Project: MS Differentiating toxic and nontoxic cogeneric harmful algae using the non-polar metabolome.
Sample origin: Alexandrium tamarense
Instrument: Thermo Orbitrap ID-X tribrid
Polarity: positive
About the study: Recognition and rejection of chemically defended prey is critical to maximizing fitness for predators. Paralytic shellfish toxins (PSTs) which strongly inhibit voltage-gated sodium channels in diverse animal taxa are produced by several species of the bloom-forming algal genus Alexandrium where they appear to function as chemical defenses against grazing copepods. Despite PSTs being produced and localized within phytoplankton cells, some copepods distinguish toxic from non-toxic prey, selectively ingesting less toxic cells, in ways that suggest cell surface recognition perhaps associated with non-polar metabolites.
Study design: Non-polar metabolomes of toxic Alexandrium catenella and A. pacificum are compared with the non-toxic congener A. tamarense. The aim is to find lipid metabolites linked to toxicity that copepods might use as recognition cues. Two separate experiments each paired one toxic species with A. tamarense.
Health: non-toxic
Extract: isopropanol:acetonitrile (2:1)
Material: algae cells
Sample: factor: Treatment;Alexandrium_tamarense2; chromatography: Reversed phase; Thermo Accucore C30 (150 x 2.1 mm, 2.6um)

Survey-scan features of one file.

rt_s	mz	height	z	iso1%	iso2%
427	943.678	4.9e6	1	70	21
427	642.603	2.5e6	1	49	-
427	794.666	9.2e5	-	-	-
428	904.760	6.3e6	1	50	15
428	878.745	5.0e6	1	55	-
428	929.616	4.0e6	1	71	20
428	950.723	2.4e6	-	-	-
428	1859.410	2.1e6	1	101	75
428	1909.428	1.7e6	1	109	81
428	994.786	1.3e6	1	69	-
428	891.705	1.2e6	-	-	-
428	1000.739	1.2e6	1	94	-
428	1341.078	9.3e5	1	96	-
428	909.716	8.1e5	1	60	-
428	1045.805	7.5e5	-	-	-
428	993.694	3.4e6	1	60	25
428	854.745	3.4e6	1	50	14
428	1016.770	3.2e6	-	-	-
428	748.645	2.7e6	1	61	-
428	951.727	2.5e6	-	-	-
428	834.719	2.1e6	-	-	-
428	1022.802	1.9e6	1	88	-
428	840.687	1.3e6	-	-	-
428	1807.381	1.2e6	1	93	94
428	1758.368	7.9e5	-	-	-
428	1092.880	7.7e5	1	98	-
428	902.714	7.5e5	-	-	-
429	948.786	6.2e6	1	66	26
429	684.614	3.4e6	1	49	10
429	1018.864	2.9e6	1	58	-
429	1070.836	2.3e6	1	62	-
429	835.722	1.8e6	-	-	-
429	1032.880	1.4e6	1	97	-
429	977.742	1.3e6	-	-	-
429	866.695	1.2e6	-	-	-
429	864.677	9.7e5	-	-	-
429	1299.032	9.4e5	1	69	-
429	948.822	9.0e5	1	68	-
429	1519.168	8.7e5	1	149	90
429	754.692	7.3e5	1	49	-
429	1082.836	6.0e6	1	70	-
429	936.765	5.3e6	1	54	-
429	798.661	4.6e6	1	56	-
429	1096.851	4.5e6	1	71	-
429	824.677	2.9e6	1	62	19
429	890.703	1.8e6	-	-	-
429	962.781	1.6e6	1	48	-
429	934.777	1.5e6	-	-	-
429	173.448	1.3e6	-	-	-
429	1857.397	1.2e6	1	67	-
429	1782.369	1.0e6	1	133	49
430	944.770	6.1e6	1	63	-
430	865.632	2.7e6	1	59	-
430	982.749	1.3e6	1	61	-
430	1006.843	1.2e6	1	49	-
430	891.727	1.1e6	-	-	-
430	1755.349	1.0e6	1	145	73
430	1729.334	1.0e6	1	162	-
430	1705.332	9.6e5	1	147	58
431	848.677	4.5e6	1	59	-
431	891.647	3.6e6	1	52	-
431	862.748	3.1e6	1	54	24
431	718.635	2.8e6	1	59	21
431	867.706	1.8e6	1	51	-
431	867.647	1.7e6	-	-	-
431	843.542	1.6e6	1	69	-
431	565.245	1.5e6	1	38	-
431	959.731	1.4e6	1	46	-
431	1456.106	1.3e6	1	115	72
431	942.755	1.3e6	-	-	-
431	782.666	1.1e6	1	53	-
431	1024.854	8.6e5	-	-	-
431	902.720	8.1e5	1	91	-
431	933.716	7.3e5	1	71	-
431	928.760	4.4e6	1	80	16
431	888.765	4.1e6	1	70	19
431	976.760	2.0e6	1	44	-
431	746.608	1.5e6	1	50	-
431	959.626	1.4e6	1	63	-
431	920.734	1.2e6	1	55	-
431	907.779	8.5e5	-	-	-
432	1419.137	1.9e6	1	90	45
432	1601.998	1.1e6	1	73	48
432	841.690	9.4e5	1	65	-
432	992.770	2.9e6	1	74	-
432	838.750	2.3e6	1	54	18
432	980.791	1.3e6	1	51	-
433	1048.833	6.0e6	1	86	38
433	969.694	3.7e6	1	82	27
433	984.802	3.4e6	1	70	23
433	865.689	2.1e6	-	-	-
433	1445.153	1.8e6	1	102	61
433	790.671	1.3e6	1	59	-
433	1230.346	1.2e6	1	79	67
433	840.729	9.8e5	-	-	-
433	1002.755	9.7e5	1	68	-
433	868.760	9.3e5	-	-	-
433	279.159	8.6e5	-	-	-
433	893.721	8.6e5	-	-	-
433	1229.345	8.3e5	-	-	-
433	1098.848	6.0e6	1	108	37
433	391.284	5.7e6	1	27	-
433	1019.710	3.8e6	1	88	33
433	992.849	3.5e6	1	78	22
433	926.723	2.8e6	1	90	32
433	1042.786	2.8e6	1	84	27
433	736.645	9.6e5	-	-	-
433	1961.459	9.1e5	1	136	-
433	918.724	8.9e5	-	-	-
433	914.773	8.6e5	-	-	-
433	1070.817	8.4e5	1	80	-
433	814.714	7.9e5	1	60	-
434	1836.416	1.9e6	-	-	-
434	1006.865	1.7e6	1	83	32
434	843.648	3.2e6	1	53	-
434	866.723	3.1e6	1	55	25
434	894.754	1.4e6	1	71	-
434	906.776	1.3e6	-	-	-
434	1835.412	9.9e5	-	-	-
434	745.656	7.5e5	-	-	-
435	800.716	4.0e6	1	54	12
435	917.721	1.2e6	-	-	-
435	782.702	1.1e6	-	-	-
435	964.797	1.1e6	-	-	-
435	1659.347	7.8e5	1	99	58
435	1403.105	7.5e5	1	87	-
436	850.692	6.3e6	1	58	22
436	893.663	6.3e6	1	65	26
436	938.781	5.8e6	1	66	-
436	916.739	5.5e6	1	78	-
436	867.647	3.0e6	1	70	-
436	1709.364	3.0e6	1	81	55
436	1759.381	2.8e6	1	125	84
436	1733.366	2.6e6	1	145	86
436	774.661	2.5e6	1	60	-
436	900.708	2.3e6	1	66	-
436	1683.350	1.4e6	1	103	70
436	173.449	1.3e6	-	-	-
436	930.812	1.2e6	-	-	-
436	816.687	1.1e6	-	-	-
436	1885.428	1.0e6	1	138	-
436	744.652	8.6e5	-	-	-
436	896.734	8.3e5	1	68	-
436	1860.416	8.0e5	1	115	-
436	1764.337	7.4e5	1	123	96
436	836.734	5.6e6	1	45	-
436	920.828	7.9e5	-	-	-
436	970.843	7.6e5	-	-	-
437	906.812	1.5e6	1	77	-
437	1811.412	1.1e6	1	157	-
437	730.614	1.0e6	1	56	-
437	1785.397	1.0e6	1	115	-
437	943.736	9.4e5	1	62	-
437	997.805	8.0e5	-	-	-
437	791.616	7.4e5	-	-	-
437	921.529	1.5e6	1	64	32
437	880.760	1.3e6	-	-	-
437	890.781	1.2e6	1	86	-
437	810.719	9.1e5	1	63	-
437	1434.157	7.7e5	-	-	-
438	856.739	2.4e6	1	52	-
438	1018.786	2.1e6	1	88	37
438	918.755	1.7e6	1	55	-
438	882.755	1.7e6	1	47	-
438	870.755	1.6e6	1	55	-
438	817.690	1.1e6	-	-	-
438	932.828	9.6e5	-	-	-
438	876.729	9.4e5	1	34	-
438	1913.459	8.4e5	1	127	77
438	1074.848	6.2e6	1	84	30
438	995.710	4.1e6	1	73	26
438	478.389	3.4e6	-	-	-
438	1096.852	3.1e6	1	71	22
438	945.694	2.6e6	1	76	32
438	968.770	2.3e6	1	88	-
438	832.739	1.6e6	1	73	-
438	956.828	1.3e6	1	68	-
438	369.352	1.1e6	-	-	-
438	1146.943	9.7e5	1	90	-
438	1964.479	8.5e5	1	63	-
438	1124.864	8.1e5	1	99	-
439	838.728	5.7e6	1	58	-
439	754.635	4.9e6	1	55	14
439	737.608	3.9e6	1	58	12
439	952.739	1.6e6	1	68	-
439	962.781	1.5e6	1	56	-
439	698.629	1.1e6	1	65	-
439	784.703	1.1e6	1	60	-
439	982.786	9.5e5	1	57	-
439	1045.725	9.3e5	1	67	-
439	1007.847	9.0e5	-	-	-
439	810.697	8.6e5	1	70	-
439	892.708	8.6e5	-	-	-
439	1006.843	8.2e5	-	-	-
439	1402.967	4.0e6	1	93	52
439	1110.848	1.5e6	1	80	46
439	720.650	1.1e6	1	54	-
439	1012.796	8.0e5	-	-	-
439	1303.364	7.6e5	-	-	-
440	843.705	1.2e6	1	61	-
440	1304.364	1.2e6	1	79	65
440	1086.848	1.1e6	1	54	-
440	1837.427	1.0e6	1	80	-
440	959.626	9.3e5	1	89	-
440	1888.447	9.1e5	1	39	-
441	784.718	2.3e6	1	62	18
441	893.743	1.6e6	1	50	-
441	1327.063	1.3e6	1	90	49
441	871.822	1.2e6	1	74	-
441	1013.800	8.5e5	-	-	-
441	1531.168	7.5e5	1	83	-
441	869.663	3.6e6	1	57	-
441	838.750	2.8e6	1	66	-
441	1761.396	2.4e6	1	105	-
441	945.610	1.9e6	1	69	-
441	1812.415	1.8e6	-	-	-
441	1505.152	1.5e6	1	88	52
441	1712.384	1.1e6	-	-	-
442	876.708	5.1e6	1	55	17
442	919.678	4.1e6	1	87	26
442	479.392	1.2e6	-	-	-
442	1511.157	1.1e6	1	24	-
442	817.710	1.0e6	1	40	-
442	750.661	9.9e5	1	54	-
442	972.765	9.6e5	1	93	-
443	1447.169	6.1e6	1	97	44
443	1473.184	3.5e6	1	102	50
443	943.758	3.1e6	-	-	-
443	942.755	3.0e6	-	-	-
443	800.676	2.4e6	1	47	-
443	724.645	9.9e5	1	69	-
443	1636.353	9.2e5	-	-	-
443	1686.369	8.3e5	-	-	-
443	908.792	3.6e6	1	53	-
443	793.632	3.4e6	1	49	-
443	816.708	2.9e6	1	46	14
443	1066.786	2.7e6	1	81	35
443	882.776	2.4e6	1	65	-
443	906.776	1.5e6	1	74	-
443	1421.153	1.5e6	1	100	75
443	846.718	1.2e6	1	71	-
443	1379.105	1.1e6	1	66	-
443	844.739	8.5e5	-	-	-
443	869.722	7.3e5	-	-	-
444	1036.833	3.6e6	1	69	25
444	1050.848	2.2e6	1	75	-
444	863.753	1.9e6	-	-	-
444	913.621	1.6e6	1	57	-
444	1611.349	7.3e5	1	128	-
444	978.754	3.5e6	1	70	24
444	845.663	3.2e6	1	61	23
444	1405.122	2.6e6	1	108	57
444	888.766	2.3e6	1	74	-
444	971.710	1.6e6	1	70	-
444	1661.365	1.0e6	1	130	-
444	1645.127	9.1e5	1	36	-
444	1518.077	8.9e5	-	-	-
444	1063.851	8.9e5	-	-	-
445	868.739	3.8e6	1	63	-
445	1713.396	2.8e6	1	134	-
445	1687.380	1.2e6	1	120	85
445	956.791	1.2e6	-	-	-
445	911.653	7.8e5	-	-	-
445	545.457	7.7e5	-	-	-
445	912.765	4.0e6	-	-	-
445	1431.137	2.4e6	1	114	61
445	1769.372	1.2e6	1	88	-
446	1763.412	6.1e6	1	133	79
446	712.645	5.7e6	1	51	-
446	1737.397	3.0e6	1	97	79
446	810.734	2.2e6	1	58	-
446	931.750	1.3e6	1	37	-
446	846.755	1.0e6	1	50	-
446	897.838	9.3e5	1	59	-
447	1813.428	4.3e6	1	105	93
447	776.677	4.0e6	1	60	-
447	1787.413	3.0e6	1	113	-
447	969.774	2.2e6	1	25	-
447	1761.396	9.2e5	1	168	-
447	945.694	2.8e6	1	94	29
447	939.785	2.8e6	-	-	-
447	913.769	2.2e6	-	-	-
447	173.448	1.7e6	-	-	-
447	896.770	1.5e6	1	68	-
447	1837.430	1.0e6	1	130	-
447	957.795	8.6e5	-	-	-
447	1494.075	7.6e5	1	111	84
448	919.758	2.8e6	-	-	-
448	972.802	2.8e6	1	86	-
448	946.786	2.7e6	1	62	-
448	892.796	2.6e6	1	60	-
448	988.824	1.9e6	1	35	-
448	782.724	1.7e6	-	-	-
448	948.765	1.4e6	1	58	45
448	1864.448	1.2e6	1	102	79
448	1812.417	1.1e6	-	-	-
448	1106.838	1.1e6	-	-	-
448	818.703	1.1e6	1	51	-
448	996.802	1.1e6	1	62	-
448	964.796	8.9e5	-	-	-
448	1018.786	5.2e6	1	78	38
448	958.786	3.4e6	1	74	-
448	866.781	2.6e6	1	55	16
448	836.713	1.6e6	-	-	-
449	1567.038	6.1e6	1	109	56
449	810.697	1.7e6	1	68	-
449	788.655	9.7e5	1	55	-
449	1068.801	6.3e6	1	84	33
449	898.786	3.3e6	1	72	20
449	1544.093	2.7e6	1	103	61
449	940.797	1.9e6	1	72	-
449	1430.999	1.7e6	1	82	55
449	808.739	1.6e6	1	59	-
449	843.727	1.2e6	-	-	-
449	1107.842	8.4e5	-	-	-
450	786.734	5.5e6	1	53	16
450	764.677	5.0e6	1	51	11
450	1062.849	3.9e6	1	71	23
450	873.838	2.9e6	1	65	16
450	950.802	2.8e6	1	58	23
450	1076.864	2.3e6	1	83	37
450	887.854	2.2e6	1	55	19
450	819.648	1.5e6	1	42	-
450	997.726	1.4e6	1	66	-
450	971.789	1.3e6	-	-	-
450	1020.880	1.3e6	1	90	39
450	792.687	1.1e6	1	60	-
450	822.755	9.6e5	1	80	-
450	834.755	9.0e5	-	-	-
450	848.770	8.0e5	-	-	-
450	1591.175	1.7e6	1	98	71
450	1034.896	9.3e5	1	68	-
450	734.587	9.0e5	1	74	-
451	922.786	1.8e6	1	61	-
451	1419.137	8.8e5	1	101	-
452	937.870	4.5e6	1	69	31
452	920.770	1.9e6	1	65	-
452	878.723	6.3e6	1	65	18
452	871.679	6.1e6	1	58	16
452	976.833	5.5e6	1	56	27
452	1716.416	3.4e6	-	-	-
452	895.749	3.4e6	-	-	-
452	895.758	2.4e6	-	-	-
452	1742.429	2.3e6	-	-	-
452	897.694	2.0e6	1	69	-
452	1797.402	7.9e5	-	-	-
453	1026.849	6.1e6	1	63	21
453	921.694	5.4e6	1	77	30
453	1765.428	4.4e6	1	121	100
453	1815.444	3.3e6	1	114	104
453	1791.443	3.1e6	1	131	93
453	972.801	1.5e6	-	-	-
453	864.766	5.7e6	1	54	-
453	890.781	5.3e6	1	59	-
453	1841.460	2.2e6	1	140	92
453	1770.384	1.0e6	1	108	93
454	818.724	5.5e6	-	-	-
454	1715.412	2.9e6	-	-	-
454	1444.062	2.8e6	1	102	-
454	1470.077	2.7e6	1	105	53
454	1044.802	2.4e6	1	96	31
454	980.770	2.0e6	1	74	-
454	173.448	1.7e6	-	-	-
454	931.757	1.4e6	-	-	-
454	886.780	1.3e6	-	-	-
454	960.859	1.2e6	1	65	-
454	839.753	1.1e6	-	-	-
454	934.844	1.1e6	1	59	-
454	972.801	9.7e5	-	-	-
454	1501.216	8.9e5	1	107	-
454	1689.397	5.4e6	1	144	68
454	795.648	4.7e6	1	67	13
454	1739.413	3.7e6	1	107	70
454	848.734	2.6e6	1	70	-
454	1475.200	1.0e6	1	120	-
454	1228.969	1.0e6	1	77	54
454	1109.857	9.4e5	-	-	-
455	1613.366	4.5e6	1	111	58
455	1664.385	4.3e6	1	56	-
455	1563.350	3.2e6	1	108	74
455	954.754	3.1e6	1	78	-
455	1663.382	2.6e6	-	-	-
455	846.755	1.8e6	1	49	-
455	1713.397	1.6e6	1	104	-
455	1587.351	1.3e6	1	126	-
455	545.456	1.1e6	-	-	-
455	1694.352	1.1e6	1	126	56
455	495.441	1.0e6	-	-	-
455	832.740	7.6e5	-	-	-
455	884.770	5.9e6	1	62	-
455	904.739	4.5e6	1	65	25
455	898.786	3.1e6	1	69	-
455	828.708	3.0e6	1	63	-
455	819.727	2.6e6	1	36	-
455	898.750	2.4e6	1	60	-
455	1619.325	1.5e6	-	-	-
455	897.774	1.1e6	-	-	-
455	930.776	9.9e5	-	-	-
456	845.663	5.2e6	1	67	23
456	868.739	3.8e6	1	67	22
